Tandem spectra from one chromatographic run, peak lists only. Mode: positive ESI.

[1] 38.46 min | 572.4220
[437.208,30], [460.395,31], [485.482,187], [512.521,55], [513.670,45], [514.427,1000], [515.425,105], [516.444,80], [536.556,51], [537.607,32], [553.602,99], [554.578,401], [555.472,170], [563.438,41]

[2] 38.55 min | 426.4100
[127.061,170], [144.035,242], [183.169,118], [211.216,94], [267.270,121], [300.279,97], [354.374,96], [366.445,211], [369.385,152], [370.305,541], [380.429,103], [384.460,90], [408.440,1000], [409.429,714]

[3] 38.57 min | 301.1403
[111.129,97], [140.160,260], [169.048,61], [175.210,206], [188.119,68], [203.258,86], [231.223,81], [240.212,264], [243.273,94], [245.187,238], [259.252,111], [283.302,1000], [284.231,124], [292.015,175]

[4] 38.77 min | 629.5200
[98.096,42], [140.107,78], [184.073,48], [363.273,167], [388.281,81], [431.335,916], [461.333,75], [475.397,491], [487.398,87], [500.405,53], [517.395,648], [543.459,234], [557.477,49], [629.518,1000]

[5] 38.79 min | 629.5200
[364.384,33], [431.399,193], [461.427,41], [475.480,56], [487.464,74], [517.476,1000], [518.352,19], [527.468,15], [543.527,155], [571.533,26], [573.570,19], [599.630,25], [611.561,54], [612.626,33]

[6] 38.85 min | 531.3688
[221.172,205], [443.400,64], [471.259,98], [473.428,228], [474.366,91], [475.355,442], [487.666,66], [489.527,83], [495.331,157], [496.375,82], [501.270,65], [512.555,170], [513.546,1000], [514.550,151]

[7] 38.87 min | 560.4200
[441.316,137], [442.371,254], [473.347,800], [497.373,96], [498.380,113], [501.671,89], [502.505,140], [503.382,212], [504.405,249], [515.437,89], [524.003,73], [541.521,611], [542.468,1000], [543.408,245]

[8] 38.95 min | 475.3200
[361.360,21], [362.254,79], [363.265,87], [417.320,101], [418.351,718], [419.328,1000], [420.166,33], [456.513,12], [457.557,31]

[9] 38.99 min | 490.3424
[123.068,39], [321.383,36], [347.383,38], [363.442,35], [391.463,31], [405.499,33], [431.454,98], [435.465,87], [445.538,41], [455.501,131], [459.519,34], [472.796,75], [473.530,1000], [474.413,127]

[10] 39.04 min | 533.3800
[385.234,29], [393.471,22], [418.440,28], [421.464,37], [445.504,20], [473.480,1000], [474.407,892], [475.456,201], [477.541,59], [487.457,46], [489.218,51], [491.546,24], [515.555,451], [516.502,53]

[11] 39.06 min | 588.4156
[458.418,105], [473.371,896], [503.273,204], [514.476,150], [515.502,101], [528.483,270], [530.505,714], [531.445,118], [532.429,177], [552.626,115], [553.438,90], [569.603,368], [570.520,1000], [571.430,217]

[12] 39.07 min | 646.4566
[156.126,432], [174.106,1000], [174.905,39], [533.714,24], [534.593,28], [541.709,160], [548.725,79], [561.554,33], [586.473,41], [587.584,25], [588.520,59], [627.844,96], [628.600,769], [629.535,149]

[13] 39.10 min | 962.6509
[473.491,463], [657.535,742], [677.945,642], [699.749,822], [711.292,700], [721.529,506], [809.294,716], [885.611,727], [888.997,774], [902.415,700], [919.819,516], [924.850,697], [944.576,729], [945.596,1000]

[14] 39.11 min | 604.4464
[132.089,1000], [380.307,47], [473.348,193], [491.545,129], [492.535,114], [519.318,56], [544.765,41], [545.571,42], [548.447,48], [561.419,53], [568.615,90], [585.676,116], [586.561,453], [587.554,149]

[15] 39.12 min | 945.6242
[305.195,28], [361.246,293], [417.285,338], [417.908,17], [473.358,1000], [474.091,56]

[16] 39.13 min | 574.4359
[463.507,90], [473.451,255], [474.435,774], [475.435,647], [476.462,172], [502.597,90], [515.525,207], [517.542,327], [518.526,414], [519.472,251], [529.504,96], [539.674,133], [556.513,441], [557.604,1000]

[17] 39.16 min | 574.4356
[255.277,69], [440.361,43], [473.303,668], [474.401,775], [475.417,1000], [489.457,100], [515.406,104], [516.548,374], [517.569,184], [518.496,234], [539.509,76], [555.651,94], [556.642,315], [557.395,112]

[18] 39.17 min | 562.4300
[467.215,619], [473.435,484], [474.508,339], [475.444,443], [476.419,101], [477.218,84], [501.827,81], [502.588,84], [503.696,117], [504.659,82], [505.766,113], [543.627,582], [544.556,1000], [545.516,225]

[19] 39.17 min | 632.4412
[99.079,86], [119.920,83], [142.122,1000], [160.132,707], [184.074,224], [207.997,254], [272.905,88], [371.912,88], [425.396,240], [432.757,90], [527.349,166], [540.115,96], [545.355,684], [553.730,93]

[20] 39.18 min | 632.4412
[142.083,290], [160.093,621], [473.451,65], [476.468,44], [477.576,32], [518.679,69], [519.497,217], [520.584,138], [527.426,136], [545.443,92], [574.606,43], [613.802,125], [614.534,1000], [615.642,40]

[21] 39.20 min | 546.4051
[461.384,30], [473.378,1000], [474.444,182], [476.579,28], [486.506,61], [488.799,50], [490.488,110], [500.594,41], [503.313,22], [510.539,36], [511.505,38], [527.616,110], [528.537,286], [529.575,384]

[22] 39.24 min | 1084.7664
[227.150,395], [255.235,1000], [271.238,19], [299.232,32], [359.309,45], [387.396,15], [487.346,23], [515.469,28], [531.481,19], [559.370,14], [813.665,13], [841.706,17], [1067.191,49], [1068.002,147]

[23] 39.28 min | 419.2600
[97.101,12], [107.085,11], [109.101,14], [123.116,22], [135.080,11], [149.022,21], [167.066,12], [305.127,11], [306.132,47], [307.135,73], [361.189,31], [362.195,323], [363.198,1000], [419.262,197]

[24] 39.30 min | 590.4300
[280.178,581], [291.218,57], [311.308,252], [420.379,68], [505.225,137], [530.531,177], [531.434,96], [532.462,135], [534.508,64], [555.511,86], [571.638,151], [572.573,692], [573.561,1000], [574.427,100]

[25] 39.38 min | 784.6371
[184.050,446], [208.076,129], [417.297,122], [473.392,1000], [577.697,88], [599.678,160], [686.739,91], [697.728,121], [699.609,110], [724.554,156], [725.649,580], [726.704,109], [766.638,309], [767.627,139]

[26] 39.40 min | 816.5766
[184.014,102], [390.456,48], [482.299,66], [631.644,1000], [675.717,53], [702.635,230], [704.670,47], [729.498,34], [743.702,33], [758.784,58], [780.628,31], [782.649,216], [798.757,732], [799.799,131]

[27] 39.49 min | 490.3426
[119.143,482], [133.936,490], [142.111,496], [143.932,512], [175.222,467], [198.171,506], [267.113,553], [340.245,605], [341.288,493], [362.186,532], [378.192,1000], [405.244,678]

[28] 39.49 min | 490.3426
[378.282,100], [405.228,124], [430.393,248], [431.455,240], [433.506,150], [434.409,520], [444.443,51], [454.520,101], [455.533,159], [462.478,76], [465.290,57], [471.657,151], [472.500,1000], [473.495,681]

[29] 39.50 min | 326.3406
[137.079,27], [169.215,27], [172.100,41], [224.010,26], [228.281,75], [266.264,94], [268.096,39], [284.302,132], [285.210,27], [290.301,164], [291.174,44], [298.342,1000], [308.319,728], [309.295,157]

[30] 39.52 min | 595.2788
[239.199,431], [322.011,349], [507.671,28], [510.350,22], [521.553,17], [534.829,14], [535.583,28], [537.616,29], [538.653,25], [539.404,32], [553.569,13], [576.618,133], [577.714,385], [578.358,1000]

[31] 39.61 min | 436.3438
[123.033,14], [138.086,19], [154.060,23], [179.096,18], [196.145,15], [296.294,90], [338.348,37], [378.321,14], [379.348,17], [380.289,33], [391.302,18], [417.412,27], [418.447,232], [419.343,1000]

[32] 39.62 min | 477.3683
[123.087,45], [151.178,58], [209.188,126], [268.322,54], [417.413,71], [419.458,66], [420.415,71], [421.332,182], [431.463,60], [433.185,46], [441.542,87], [458.442,89], [459.475,1000], [460.406,191]

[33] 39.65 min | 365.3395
[95.085,725], [97.101,376], [109.101,1000], [111.117,287], [113.060,631], [123.117,971], [137.096,280], [137.132,747], [141.091,227], [151.148,619], [155.106,388], [165.163,298], [179.143,240], [347.330,328]

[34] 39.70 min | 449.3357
[109.106,64], [123.064,58], [151.101,47], [165.187,44], [193.233,49], [349.388,44], [389.342,86], [393.313,131], [403.392,74], [405.396,40], [413.501,92], [419.466,87], [431.458,1000], [432.428,75]

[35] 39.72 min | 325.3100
[111.033,183], [111.846,86], [125.158,74], [135.137,133], [139.172,100], [156.195,46], [167.116,75], [179.228,68], [221.956,45], [226.279,49], [227.231,60], [266.236,136], [279.259,142], [307.318,1000]

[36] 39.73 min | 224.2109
[110.065,171], [113.096,65], [124.098,764], [125.051,81], [127.151,105], [138.078,645], [141.139,58], [152.112,1000], [164.146,81], [167.125,396], [181.172,90], [182.134,64], [206.210,173], [207.110,112]

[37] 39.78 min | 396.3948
[112.136,28], [130.128,23], [157.111,25], [165.200,23], [267.250,32], [268.319,21], [284.337,290], [322.312,21], [336.393,60], [340.301,52], [350.365,127], [354.414,50], [378.411,1000], [379.372,189]

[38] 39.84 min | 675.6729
[101.912,65], [138.127,194], [139.131,162], [184.073,1000], [185.077,75], [220.999,67], [241.793,73], [242.253,76], [326.202,63], [338.339,120], [456.207,63], [477.403,87], [562.419,96], [563.414,93]

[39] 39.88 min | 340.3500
[98.099,26], [149.113,30], [184.231,28], [199.243,27], [212.166,26], [213.203,42], [241.259,46], [255.258,40], [269.277,43], [283.298,29], [304.316,576], [305.321,416], [322.351,1000], [323.348,820]

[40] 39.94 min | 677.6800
[304.334,25], [321.349,32], [322.336,41], [338.362,462], [339.343,1000], [340.339,494], [553.521,62], [554.514,35], [603.561,25], [617.645,55], [619.701,39], [621.448,41], [659.568,149], [660.553,23]

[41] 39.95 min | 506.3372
[93.997,282], [95.085,579], [108.045,370], [109.100,755], [123.115,696], [206.150,329], [288.739,266], [330.291,344], [388.924,358], [460.465,318], [488.450,1000], [488.947,935]

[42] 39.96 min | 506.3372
[205.243,42], [223.284,42], [300.364,79], [360.377,40], [373.330,154], [394.401,53], [443.309,44], [445.930,65], [448.471,64], [460.672,76], [487.818,185], [488.569,1000], [489.440,223], [497.847,90]

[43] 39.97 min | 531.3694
[227.163,108], [255.210,173], [418.475,297], [419.442,66], [459.434,89], [471.276,117], [473.551,157], [475.370,343], [489.513,74], [495.598,99], [512.693,136], [513.563,1000], [514.615,59], [522.818,59]

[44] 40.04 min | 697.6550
[323.212,81], [384.454,121], [535.414,79], [577.532,188], [580.619,94], [599.583,1000], [600.526,276], [612.715,86], [623.543,137], [637.618,367], [638.547,526], [639.597,214], [679.655,473], [680.494,204]

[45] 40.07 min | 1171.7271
[718.844,196], [725.840,236], [745.736,171], [777.598,162], [823.853,222], [992.966,262], [1047.610,206], [1076.659,548], [1086.890,162], [1112.294,192], [1113.935,192], [1128.055,265], [1154.122,1000], [1155.326,405]

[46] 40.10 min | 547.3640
[199.160,855], [219.219,95], [227.188,1000], [237.228,318], [265.260,150], [293.268,85], [435.288,94], [473.520,94], [489.554,132], [491.564,87], [516.548,94], [529.589,424], [530.601,702], [531.514,880]

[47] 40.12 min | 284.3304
[126.122,16], [166.122,49], [183.207,15], [202.189,20], [224.226,39], [226.159,32], [238.249,19], [242.099,23], [248.307,44], [249.254,77], [256.261,87], [266.225,124], [267.283,89], [284.331,1000]

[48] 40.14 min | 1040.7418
[227.164,476], [227.768,27], [255.228,1000], [299.277,22], [359.340,19], [387.385,28], [487.447,13], [515.495,26], [531.468,24], [559.485,20], [769.667,18], [797.648,11], [1022.641,13], [1023.876,143]

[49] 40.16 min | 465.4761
[140.141,1000], [211.178,19], [237.173,19], [335.409,21], [353.389,28], [377.443,24], [391.479,175], [405.434,61], [409.426,150], [420.500,32], [421.501,26], [423.403,24], [447.505,963], [448.523,84]

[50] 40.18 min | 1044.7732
[227.184,457], [228.047,25], [255.208,1000], [256.114,34], [257.206,12], [271.299,31], [299.261,46], [343.389,13], [359.306,54], [387.405,69], [403.399,13], [773.679,13], [1026.939,31], [1027.937,110]

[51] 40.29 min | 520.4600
[251.210,46], [252.192,39], [278.204,36], [363.378,40], [364.355,101], [365.414,33], [390.458,29], [406.393,260], [407.383,1000], [408.393,423], [463.489,28], [464.471,13], [502.437,145], [503.381,91]

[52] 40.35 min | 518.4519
[251.235,48], [277.306,19], [291.253,17], [317.354,13], [363.336,113], [389.371,22], [406.399,1000], [462.506,10], [501.464,46]

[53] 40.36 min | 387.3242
[173.051,68], [201.102,1000], [203.105,12], [219.107,82], [331.163,19], [352.424,59], [368.407,14], [369.352,59], [370.337,217]

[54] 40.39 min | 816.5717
[184.123,103], [631.720,538], [662.619,113], [675.641,42], [702.547,52], [729.956,26], [731.310,25], [757.207,40], [758.813,24], [772.777,27], [780.693,166], [782.798,369], [798.685,1000], [799.711,55]

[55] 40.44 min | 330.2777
[135.161,54], [161.168,77], [245.062,128], [246.044,75], [253.272,83], [256.190,51], [270.326,121], [273.201,89], [274.297,62], [288.259,74], [298.258,78], [299.372,87], [312.291,1000], [313.290,323]

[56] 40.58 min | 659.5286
[137.962,36], [364.329,69], [476.475,1000], [477.551,32], [504.536,52], [547.467,339], [583.623,28], [599.666,51], [601.641,39], [603.509,27], [623.618,19], [631.593,316], [641.740,96], [642.591,33]

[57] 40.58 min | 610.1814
[149.045,157], [167.055,70], [221.084,241], [225.042,27], [239.094,182], [281.050,112], [285.009,302], [299.061,240], [344.976,53], [355.069,1000], [373.079,25], [400.984,98], [415.036,97], [418.994,95]

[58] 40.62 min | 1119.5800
[322.194,479], [675.630,603], [791.358,791], [800.357,534], [845.703,439], [858.839,603], [932.056,451], [935.872,615], [1008.070,1000], [1018.709,864], [1038.044,540], [1061.974,577], [1101.643,514], [1102.454,441]

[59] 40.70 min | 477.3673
[151.087,37], [331.352,31], [365.373,35], [375.463,34], [389.464,29], [419.467,82], [421.333,206], [431.488,47], [433.504,40], [441.500,68], [445.489,53], [458.540,89], [459.500,1000], [460.357,163]

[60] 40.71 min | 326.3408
[85.101,89], [99.128,70], [132.170,72], [183.036,90], [192.105,55], [198.238,49], [225.065,85], [265.211,86], [266.244,207], [267.300,147], [282.308,100], [284.279,465], [308.283,1000], [309.196,335]

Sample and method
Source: Homo sapiens
MS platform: LTQ Orbitrap Velos
Study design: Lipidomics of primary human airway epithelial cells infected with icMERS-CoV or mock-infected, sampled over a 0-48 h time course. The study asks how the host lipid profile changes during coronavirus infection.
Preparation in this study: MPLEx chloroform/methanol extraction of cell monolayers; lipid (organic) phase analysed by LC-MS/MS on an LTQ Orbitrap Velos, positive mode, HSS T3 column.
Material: primary human airway epithelial cells
Method: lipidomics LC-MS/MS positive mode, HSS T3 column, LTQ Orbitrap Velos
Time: 36 h
Treatment: mock infection
Study: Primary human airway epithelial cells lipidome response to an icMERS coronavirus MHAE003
